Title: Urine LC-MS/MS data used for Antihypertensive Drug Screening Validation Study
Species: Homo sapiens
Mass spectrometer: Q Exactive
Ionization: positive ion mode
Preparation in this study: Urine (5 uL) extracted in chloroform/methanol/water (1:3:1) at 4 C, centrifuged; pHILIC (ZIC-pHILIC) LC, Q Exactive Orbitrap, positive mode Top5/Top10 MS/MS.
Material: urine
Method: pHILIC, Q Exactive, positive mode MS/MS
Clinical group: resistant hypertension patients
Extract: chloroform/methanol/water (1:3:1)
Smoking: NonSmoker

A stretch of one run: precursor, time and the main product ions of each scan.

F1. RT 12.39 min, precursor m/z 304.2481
productMz <- c(53.002, 55.055, 69.070, 71.049, 83.086, 111.116, 199.168)
y <- c(4, 11, 71, 1, 3, 100, 12)

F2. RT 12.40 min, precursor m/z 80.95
productMz <- c(53.998, 54.034, 80.948)
y <- c(29, 100, 8)

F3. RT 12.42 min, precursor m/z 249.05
productMz <- c(58.995, 100.021, 116.016, 128.953, 146.027, 161.097, 169.012, 176.012, 178.850, 199.070, 203.050)
y <- c(45, 58, 12, 37, 14, 8, 6, 6, 8, 8, 100)

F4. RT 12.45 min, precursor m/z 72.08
productMz <- c(51.563, 53.335, 55.055, 56.050, 57.057, 58.872, 72.081)
y <- c(2, 3, 23, 3, 15, 2, 100)

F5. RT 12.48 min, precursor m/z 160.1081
productMz <- c(55.054, 56.050, 59.049, 60.056, 72.081, 82.065, 83.049, 100.075, 101.060, 160.108)
y <- c(30, 6, 6, 10, 6, 9, 5, 52, 42, 100)

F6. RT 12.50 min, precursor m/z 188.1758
productMz <- c(72.080, 84.081, 100.075, 134.821, 170.118, 171.150, 188.177)
y <- c(100, 10, 69, 6, 6, 23, 47)

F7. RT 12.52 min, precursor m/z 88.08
productMz <- c(60.081, 70.065, 88.076)
y <- c(4, 55, 100)

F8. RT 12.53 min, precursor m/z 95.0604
productMz <- c(53.998, 54.034, 67.029, 68.050, 95.060)
y <- c(100, 58, 7, 7, 79)

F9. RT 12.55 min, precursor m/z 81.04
productMz <- c(53.998, 54.034)
y <- c(39, 100)

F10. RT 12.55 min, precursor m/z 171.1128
productMz <- c(55.054, 56.050, 57.057, 68.050, 72.045, 72.081, 83.085, 84.044, 84.081, 89.071, 108.080, 111.092, 125.108, 130.050, 171.113)
y <- c(6, 1, 8, 1, 18, 3, 2, 3, 6, 7, 10, 3, 100, 2, 87)

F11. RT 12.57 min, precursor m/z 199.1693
productMz <- c(53.002, 53.004, 55.054, 57.070, 69.070, 71.049, 83.086, 111.116, 129.107, 144.864)
y <- c(8, 1, 18, 3, 100, 1, 3, 62, 1, 1)

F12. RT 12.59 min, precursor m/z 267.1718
productMz <- c(57.070, 74.097, 98.984, 111.116, 114.066, 116.995, 121.967, 128.953, 132.077, 155.047, 156.076, 170.093, 176.103, 177.107, 199.168, 207.159, 212.096, 234.077)
y <- c(1, 10, 100, 4, 3, 6, 2, 4, 4, 2, 3, 1, 49, 3, 10, 3, 22, 1)

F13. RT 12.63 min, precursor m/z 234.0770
productMz <- c(62.929, 62.932, 83.049, 144.993, 187.883, 210.900, 217.108, 227.133, 234.078)
y <- c(31, 5, 5, 11, 100, 48, 10, 6, 33)

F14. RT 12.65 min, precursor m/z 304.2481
productMz <- c(53.003, 55.054, 69.070, 71.049, 83.085, 111.116, 199.169)
y <- c(4, 10, 74, 1, 3, 100, 13)

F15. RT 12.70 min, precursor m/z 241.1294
productMz <- c(83.060, 93.044, 95.060, 110.072, 156.078, 170.093, 224.102)
y <- c(22, 7, 7, 100, 38, 11, 13)

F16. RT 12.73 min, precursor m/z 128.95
productMz <- c(62.982, 82.979, 83.060, 128.953)
y <- c(40, 6, 11, 100)

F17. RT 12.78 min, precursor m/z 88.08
productMz <- c(60.081, 70.065, 71.049)
y <- c(5, 100, 4)

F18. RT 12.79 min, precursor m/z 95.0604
productMz <- c(53.998, 54.034, 60.918, 68.050, 95.060)
y <- c(100, 58, 4, 10, 95)

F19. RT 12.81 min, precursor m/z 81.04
productMz <- c(53.998, 54.034, 61.912)
y <- c(35, 100, 4)

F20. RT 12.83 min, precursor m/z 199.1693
productMz <- c(53.003, 55.055, 67.054, 69.070, 71.049, 74.096, 83.086, 111.116)
y <- c(8, 13, 2, 100, 2, 2, 2, 65)

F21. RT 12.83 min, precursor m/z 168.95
productMz <- c(62.982, 100.075, 107.997, 123.056, 128.954)
y <- c(10, 5, 4, 25, 100)

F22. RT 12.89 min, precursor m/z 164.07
productMz <- c(64.036, 77.008, 82.014, 100.024, 114.881, 118.035, 123.040, 141.051)
y <- c(2, 2, 3, 100, 3, 61, 15, 11)

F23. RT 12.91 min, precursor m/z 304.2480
productMz <- c(53.003, 55.055, 67.054, 69.070, 71.049, 83.086, 111.117, 199.168)
y <- c(6, 13, 1, 72, 1, 3, 100, 13)

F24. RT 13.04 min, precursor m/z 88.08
productMz <- c(60.081, 70.065, 71.049, 88.076)
y <- c(3, 49, 2, 100)

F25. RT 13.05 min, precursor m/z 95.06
productMz <- c(53.998, 54.034, 68.050, 95.060)
y <- c(100, 58, 14, 59)

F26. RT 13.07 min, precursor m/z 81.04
productMz <- c(52.082, 53.998, 54.034)
y <- c(3, 27, 100)

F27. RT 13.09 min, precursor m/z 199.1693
productMz <- c(53.003, 55.055, 67.054, 69.070, 71.049, 74.096, 74.930, 83.085, 111.116, 134.014, 158.155)
y <- c(8, 16, 1, 100, 1, 2, 1, 2, 65, 1, 2)

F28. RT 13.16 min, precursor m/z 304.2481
productMz <- c(53.002, 55.054, 69.070, 71.049, 83.086, 111.116, 199.168)
y <- c(3, 10, 66, 1, 2, 100, 11)

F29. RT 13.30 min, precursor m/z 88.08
productMz <- c(53.039, 60.081, 70.065, 88.076)
y <- c(2, 3, 44, 100)

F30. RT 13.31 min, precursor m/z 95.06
productMz <- c(52.924, 53.998, 54.034, 68.050, 95.060)
y <- c(3, 100, 58, 8, 79)

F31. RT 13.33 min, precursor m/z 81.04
productMz <- c(53.998, 54.034)
y <- c(25, 100)

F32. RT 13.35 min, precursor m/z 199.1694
productMz <- c(53.002, 55.054, 57.070, 67.054, 69.070, 71.049, 83.086, 106.896, 111.116, 127.148, 133.016, 158.153)
y <- c(9, 17, 2, 2, 100, 1, 5, 1, 70, 1, 2, 2)

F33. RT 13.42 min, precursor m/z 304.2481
productMz <- c(53.003, 55.055, 57.070, 69.070, 71.049, 83.086, 111.116, 199.168)
y <- c(6, 11, 2, 77, 3, 3, 100, 12)

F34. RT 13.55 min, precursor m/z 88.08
productMz <- c(53.065, 70.065, 71.049)
y <- c(3, 100, 4)

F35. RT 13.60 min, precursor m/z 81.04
productMz <- c(53.998, 54.034, 59.920, 74.968)
y <- c(25, 100, 4, 3)

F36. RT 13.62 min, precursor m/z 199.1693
productMz <- c(53.003, 55.055, 57.070, 69.070, 71.049, 74.096, 80.913, 83.086, 111.116, 158.155, 160.035)
y <- c(10, 13, 1, 100, 2, 1, 1, 2, 66, 2, 1)

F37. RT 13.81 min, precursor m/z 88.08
productMz <- c(60.081, 67.901, 70.065, 71.049)
y <- c(7, 3, 100, 4)

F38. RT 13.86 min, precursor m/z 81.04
productMz <- c(53.998, 54.034, 61.025, 61.925)
y <- c(28, 100, 4, 4)

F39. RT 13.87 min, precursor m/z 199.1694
productMz <- c(50.922, 53.003, 55.054, 67.054, 69.070, 83.086, 111.116, 158.153)
y <- c(2, 10, 19, 2, 100, 2, 72, 2)

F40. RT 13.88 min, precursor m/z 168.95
productMz <- c(61.974, 62.982, 95.060, 123.056, 128.107, 128.953, 141.997)
y <- c(3, 13, 3, 15, 3, 100, 3)

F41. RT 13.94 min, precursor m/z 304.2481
productMz <- c(53.003, 55.055, 69.070, 71.049, 83.085, 111.116, 199.169)
y <- c(5, 9, 66, 2, 3, 100, 13)

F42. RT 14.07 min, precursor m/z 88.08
productMz <- c(60.081, 70.065, 71.049, 88.076)
y <- c(3, 60, 2, 100)

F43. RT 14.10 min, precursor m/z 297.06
productMz <- c(100.024, 117.040, 118.035, 119.019, 128.954, 135.050, 140.056, 143.020, 145.034, 158.066, 161.029, 163.046, 168.051, 184.047, 189.024, 212.040, 230.051, 283.042)
y <- c(14, 49, 10, 31, 100, 38, 29, 12, 25, 8, 13, 9, 12, 33, 14, 9, 9, 7)

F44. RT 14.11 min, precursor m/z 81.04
productMz <- c(53.998, 54.034, 55.946)
y <- c(24, 100, 4)

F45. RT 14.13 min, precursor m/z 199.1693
productMz <- c(53.003, 55.054, 57.070, 63.073, 69.070, 71.049, 111.116, 158.155)
y <- c(8, 14, 2, 1, 100, 3, 71, 3)

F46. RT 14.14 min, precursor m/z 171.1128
productMz <- c(55.055, 57.057, 63.908, 72.044, 72.081, 83.085, 84.081, 89.071, 108.080, 111.092, 113.107, 119.888, 125.107, 154.087, 171.113)
y <- c(9, 5, 2, 23, 4, 2, 8, 10, 5, 2, 3, 2, 100, 2, 77)

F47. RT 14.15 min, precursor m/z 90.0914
productMz <- c(55.055, 56.050, 57.057, 70.065, 72.081, 73.084, 86.043, 90.091)
y <- c(1, 1, 2, 11, 100, 7, 1, 56)

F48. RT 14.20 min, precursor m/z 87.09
productMz <- c(53.039, 53.916, 70.065, 73.101, 87.092)
y <- c(8, 4, 100, 4, 18)

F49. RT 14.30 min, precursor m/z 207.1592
productMz <- c(55.054, 57.070, 83.086, 89.060, 107.071, 124.087, 133.086, 143.031, 145.122, 148.087, 151.096, 165.113)
y <- c(10, 26, 4, 100, 5, 5, 9, 6, 5, 7, 18, 6)

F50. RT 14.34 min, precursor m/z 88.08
productMz <- c(53.572, 70.065, 75.648, 88.076)
y <- c(1, 52, 2, 100)

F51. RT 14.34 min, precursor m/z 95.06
productMz <- c(53.998, 54.034, 74.017, 95.060)
y <- c(100, 61, 5, 38)

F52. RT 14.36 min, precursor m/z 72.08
productMz <- c(55.055, 57.058, 59.808, 68.413, 72.081)
y <- c(30, 16, 2, 2, 100)

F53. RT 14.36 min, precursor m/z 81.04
productMz <- c(53.998, 54.034, 55.986)
y <- c(34, 100, 3)

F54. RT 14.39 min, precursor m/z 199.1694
productMz <- c(53.002, 53.961, 55.055, 57.070, 69.070, 71.049, 83.085, 87.892, 111.116, 135.928)
y <- c(9, 1, 13, 1, 100, 1, 2, 1, 65, 1)

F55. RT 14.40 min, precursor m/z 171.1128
productMz <- c(55.055, 57.058, 72.044, 72.081, 78.021, 83.086, 84.081, 89.071, 108.081, 111.092, 119.902, 125.107, 171.113)
y <- c(11, 10, 26, 3, 2, 4, 5, 12, 9, 2, 2, 100, 77)

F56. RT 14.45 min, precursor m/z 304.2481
productMz <- c(53.003, 55.055, 57.070, 69.070, 71.049, 83.085, 111.116, 142.938, 164.920, 199.168)
y <- c(4, 11, 2, 75, 2, 4, 100, 2, 3, 14)

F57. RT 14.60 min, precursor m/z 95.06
productMz <- c(53.998, 54.034, 55.028, 68.050, 95.060)
y <- c(100, 59, 4, 7, 71)

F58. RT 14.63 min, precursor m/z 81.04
productMz <- c(53.998, 54.034, 72.081, 75.944)
y <- c(37, 100, 4, 4)

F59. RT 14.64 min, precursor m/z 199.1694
productMz <- c(53.002, 55.054, 56.985, 57.070, 68.890, 69.070, 71.049, 74.096, 83.085, 85.052, 93.085, 111.116, 158.155, 181.855)
y <- c(11, 13, 1, 3, 1, 100, 2, 2, 6, 1, 1, 68, 2, 2)

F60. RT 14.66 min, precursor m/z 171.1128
productMz <- c(55.054, 57.057, 72.045, 72.080, 83.086, 84.081, 89.071, 100.112, 108.080, 111.092, 113.107, 125.108, 130.159, 154.087, 171.113)
y <- c(14, 10, 28, 4, 5, 10, 16, 3, 13, 4, 11, 100, 4, 3, 85)

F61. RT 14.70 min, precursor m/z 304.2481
productMz <- c(53.002, 55.054, 69.070, 71.049, 83.085, 111.116, 199.168)
y <- c(6, 12, 77, 1, 3, 100, 14)

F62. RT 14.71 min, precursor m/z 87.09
productMz <- c(53.039, 70.065, 83.018, 87.092)
y <- c(7, 100, 4, 18)

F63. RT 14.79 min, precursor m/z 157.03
productMz <- c(56.965, 90.097, 97.991, 109.126, 109.979, 111.075, 113.107, 114.112, 116.002, 134.845)
y <- c(100, 6, 7, 7, 7, 7, 13, 7, 8, 6)

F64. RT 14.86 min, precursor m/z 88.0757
productMz <- c(53.002, 60.081, 70.065, 71.049, 71.068, 88.075)
y <- c(1, 2, 46, 1, 1, 100)

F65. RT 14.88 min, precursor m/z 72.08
productMz <- c(55.055, 56.050, 56.340, 57.058, 72.081)
y <- c(20, 2, 1, 11, 100)

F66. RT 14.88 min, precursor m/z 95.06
productMz <- c(53.998, 54.034, 67.029, 68.050, 95.060)
y <- c(100, 54, 6, 13, 83)

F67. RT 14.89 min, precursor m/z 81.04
productMz <- c(53.998, 54.034, 56.043, 69.055)
y <- c(30, 100, 4, 6)

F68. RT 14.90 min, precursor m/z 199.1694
productMz <- c(53.003, 55.055, 69.070, 71.049, 74.096, 83.086, 98.089, 111.116, 127.018, 130.895)
y <- c(11, 15, 100, 2, 2, 2, 1, 69, 1, 1)

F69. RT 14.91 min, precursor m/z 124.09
productMz <- c(52.083, 83.061, 99.855, 124.087)
y <- c(5, 12, 6, 100)

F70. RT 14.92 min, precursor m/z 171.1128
productMz <- c(55.055, 57.057, 72.045, 83.086, 84.081, 89.071, 108.081, 110.019, 111.092, 113.108, 125.108, 126.092, 171.113)
y <- c(10, 8, 27, 3, 8, 11, 15, 2, 4, 3, 100, 3, 80)

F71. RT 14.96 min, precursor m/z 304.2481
productMz <- c(53.002, 55.054, 57.070, 69.070, 71.049, 83.085, 111.116, 199.169)
y <- c(5, 11, 1, 79, 2, 3, 100, 13)

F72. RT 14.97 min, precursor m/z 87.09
productMz <- c(53.039, 70.065, 87.092)
y <- c(6, 100, 16)

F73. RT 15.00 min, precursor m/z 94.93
productMz <- c(53.998, 54.034, 68.050, 94.929)
y <- c(100, 56, 10, 11)

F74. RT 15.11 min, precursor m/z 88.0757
productMz <- c(60.081, 70.065, 71.049, 71.068, 88.075)
y <- c(2, 53, 2, 2, 100)
